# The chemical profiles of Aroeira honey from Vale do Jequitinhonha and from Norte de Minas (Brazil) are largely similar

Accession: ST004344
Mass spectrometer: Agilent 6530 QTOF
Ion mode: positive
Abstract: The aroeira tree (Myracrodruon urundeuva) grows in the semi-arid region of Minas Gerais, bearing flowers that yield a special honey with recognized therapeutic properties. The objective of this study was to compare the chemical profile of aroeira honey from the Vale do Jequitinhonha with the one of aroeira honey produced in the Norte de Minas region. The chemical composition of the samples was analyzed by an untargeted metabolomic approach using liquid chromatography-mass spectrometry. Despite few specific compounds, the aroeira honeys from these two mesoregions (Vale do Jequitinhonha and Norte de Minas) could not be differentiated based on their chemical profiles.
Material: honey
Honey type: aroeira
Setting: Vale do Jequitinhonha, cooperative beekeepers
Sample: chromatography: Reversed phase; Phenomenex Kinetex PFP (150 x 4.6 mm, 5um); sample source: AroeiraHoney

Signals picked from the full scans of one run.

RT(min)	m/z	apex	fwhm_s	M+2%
10.08	209.115	3.3e3	7	-
10.08	155.034	2.7e3	4	-
10.08	151.111	1.8e3	5	-
10.08	167.070	1.0e3	4	-
10.09	367.129	3.0e3	5	-
10.09	255.110	1.9e3	5	-
10.09	151.075	1.5e3	4	-
10.09	308.112	1.4e3	27	-
10.09	138.965	9.5e2	5	-
10.10	363.199	2.5e3	5	-
10.10	271.112	1.9e3	4	-
10.10	123.117	1.5e3	8	-
10.10	365.113	1.1e3	8	-
10.10	349.180	1.1e3	10	-
10.11	383.099	4.0e3	5	-
10.11	206.082	3.9e3	3	-
10.11	148.076	2.9e3	6	-
10.11	146.060	2.6e3	10	-
10.11	136.076	2.5e3	6	-
10.11	132.044	2.5e3	6	-
10.11	133.064	2.5e3	6	-
10.11	231.078	2.4e3	5	-
10.11	343.131	2.1e3	6	-
10.11	176.068	1.7e3	3	-
10.11	261.050	1.4e3	4	-
10.11	110.071	1.3e3	29	-
10.11	259.153	1.3e3	12	-
10.11	414.267	1.1e3	5	-
10.11	109.074	1.1e3	6	-
10.11	185.073	9.6e2	4	-
10.12	206.080	3.1e3	3	-
10.12	377.088	1.4e3	4	-
10.12	321.127	9.9e2	4	-
10.13	423.088	3.4e3	5	-
10.13	150.091	3.1e3	5	-
10.13	362.196	2.2e3	4	-
10.13	184.006	1.6e3	4	-
10.13	176.073	1.5e3	8	-
10.13	367.077	2.9e3	7	-
10.13	162.091	2.6e3	8	-
10.13	300.123	2.5e3	5	-
10.13	348.109	1.5e3	7	-
10.13	232.027	9.6e2	3	-
10.13	377.175	9.5e2	12	-
10.14	352.109	3.9e3	7	-
10.14	311.112	2.6e3	6	-
10.14	333.185	2.3e3	17	-
10.14	388.130	1.3e3	9	-
10.14	150.128	1.2e3	6	-
10.15	121.086	1.8e3	4	-
10.15	314.130	1.8e3	5	-
10.15	103.054	1.4e3	6	-
10.15	234.146	1.3e3	5	-
10.15	279.161	1.2e3	17	-
10.15	262.107	1.0e3	5	-
10.16	459.280	1.9e3	4	-
10.16	145.177	1.3e3	3	-
10.17	180.103	2.8e3	5	-
10.17	273.183	1.1e3	19	-
10.17	197.072	9.7e2	7	-
10.17	299.161	9.5e2	4	-
10.18	455.181	3.7e3	4	-
10.18	217.104	1.3e3	9	-
10.18	205.016	1.3e3	5	-
10.18	119.049	1.2e3	10	-
10.18	167.061	1.2e3	7	-
10.18	137.964	1.2e3	43	-
10.18	211.030	2.2e3	4	-
10.18	195.052	1.4e3	3	-
10.18	365.114	9.6e2	5	-
10.19	348.107	2.2e3	12	-
10.19	109.066	1.9e3	7	-
10.19	134.061	1.7e3	6	-
10.19	162.111	1.0e3	4	-
10.19	311.139	9.9e2	5	-
10.19	105.035	9.6e2	7	-
10.20	309.161	3.1e3	5	-
10.20	227.110	2.9e3	7	-
10.20	495.238	1.3e3	4	-
10.20	159.010	9.9e2	3	-
10.20	387.142	9.7e2	4	-
10.21	213.073	1.3e3	3	-
10.21	137.059	1.2e3	9	-
10.21	125.096	1.0e3	12	-
10.22	209.153	1.9e3	3	-
10.22	391.285	1.5e3	9	-
10.22	249.147	1.2e3	5	-
10.22	152.904	1.1e3	3	-
10.22	261.041	1.1e3	6	-
10.22	169.078	9.7e2	6	-
10.23	353.151	1.5e3	7	-
10.23	188.071	1.2e3	4	-
10.23	111.089	1.0e3	6	-
10.24	181.084	1.8e3	4	-
10.24	414.271	1.2e3	14	-
10.24	186.149	1.2e3	19	-
10.24	109.070	1.2e3	6	-
10.24	194.119	9.9e2	9	-
10.24	305.161	9.9e2	6	-
10.24	420.156	3.0e3	3	-
10.25	251.119	1.4e3	5	-
10.26	273.101	3.0e3	4	-
10.26	153.128	3.0e3	5	-
10.26	146.060	2.5e3	6	-
10.26	141.127	2.1e3	5	-
10.27	269.129	4.1e3	4	-
10.27	297.096	1.4e3	9	-
10.27	274.106	1.0e3	6	-
10.28	381.145	3.6e3	99	-
10.28	135.117	2.4e3	6	-
10.28	265.026	1.5e3	7	-
10.28	323.141	1.3e3	6	-
10.28	133.102	1.1e3	7	-
10.28	151.077	1.0e3	8	-
10.29	158.060	4.2e3	5	-
10.29	159.068	2.0e3	4	-
10.29	273.130	1.3e3	11	-
10.29	111.080	1.1e3	3	-
10.29	165.127	3.0e3	4	-
10.29	265.022	1.4e3	8	-
10.29	167.109	1.1e3	7	-
10.29	197.069	9.5e2	6	-
10.30	248.133	3.1e3	3	-
10.30	347.117	2.4e3	8	-
10.30	161.133	2.0e3	4	-
10.30	309.102	1.8e3	5	-
10.30	147.117	1.7e3	5	-
10.30	261.127	1.5e3	9	-
10.30	439.185	1.4e3	3	-
10.31	119.086	3.3e3	5	-
10.31	189.127	3.0e3	4	-
10.31	173.044	1.1e3	6	-
10.31	399.221	1.1e3	4	-
10.31	235.167	1.0e3	6	-
10.32	382.147	1.3e3	18	-
10.32	245.079	1.1e3	7	-
10.32	162.129	9.6e2	6	-
10.33	288.123	3.5e3	5	-
10.33	270.111	1.6e3	3	-
10.33	100.933	1.6e3	19	-
10.33	126.967	1.3e3	22	-
10.33	201.125	1.3e3	6	-
10.33	167.106	1.3e3	6	-
10.34	232.133	3.4e3	123	-
10.34	270.116	1.4e3	6	-
10.34	258.113	1.0e3	5	-
10.34	397.143	9.4e2	9	-
10.34	356.110	4.1e3	4	-
10.34	317.124	1.6e3	6	-
10.34	105.033	1.2e3	5	-
10.34	305.157	1.2e3	7	-
10.34	111.092	1.1e3	3	-
10.36	367.129	2.5e3	5	-
10.36	335.101	2.3e3	17	-
10.36	391.284	1.3e3	16	-
10.37	261.124	2.0e3	7	-
10.37	137.059	1.7e3	7	-
10.37	127.073	1.6e3	32	-
10.37	303.146	1.4e3	14	-
10.37	241.107	1.2e3	9	-
10.37	104.106	1.1e3	4	-
10.37	359.229	1.1e3	4	-
10.38	165.092	1.1e3	8	-
10.39	195.092	4.3e3	4	-
10.39	283.107	2.7e3	4	-
10.39	137.096	1.4e3	9	-
10.39	149.064	1.3e3	5	-
10.39	194.117	1.0e3	5	-
10.40	150.124	1.3e3	5	-
10.40	223.092	1.1e3	3	-
10.40	167.034	1.1e3	11	-
10.40	109.074	1.6e3	11	-
10.41	120.081	3.3e3	5	-
10.41	121.100	3.1e3	6	-
10.41	208.142	1.8e3	7	-
10.41	161.132	1.2e3	4	-
10.42	165.128	1.8e3	6	-
10.42	135.116	1.4e3	3	-
10.42	196.096	1.2e3	5	-
10.42	279.164	1.1e3	5	-
10.42	307.109	9.9e2	31	-
10.42	124.039	9.7e2	19	-
10.42	350.105	9.6e2	12	-
10.43	144.103	9.8e2	14	-
10.43	382.153	9.8e2	6	-
10.43	127.038	9.7e2	12	-
10.44	207.100	1.8e3	6	-
10.44	147.116	1.6e3	9	-
10.44	503.306	1.2e3	4	-
10.44	110.071	1.2e3	17	-
10.44	311.137	1.1e3	4	-
10.45	131.085	1.3e3	3	-
10.45	407.227	1.3e3	4	-
10.45	211.006	1.1e3	9	-
10.45	195.033	2.8e3	7	-
10.45	520.335	1.5e3	4	-
10.45	163.077	1.0e3	5	-
10.46	183.091	4.1e3	7	-
10.46	229.016	1.8e3	5	-
10.46	353.116	1.3e3	4	-
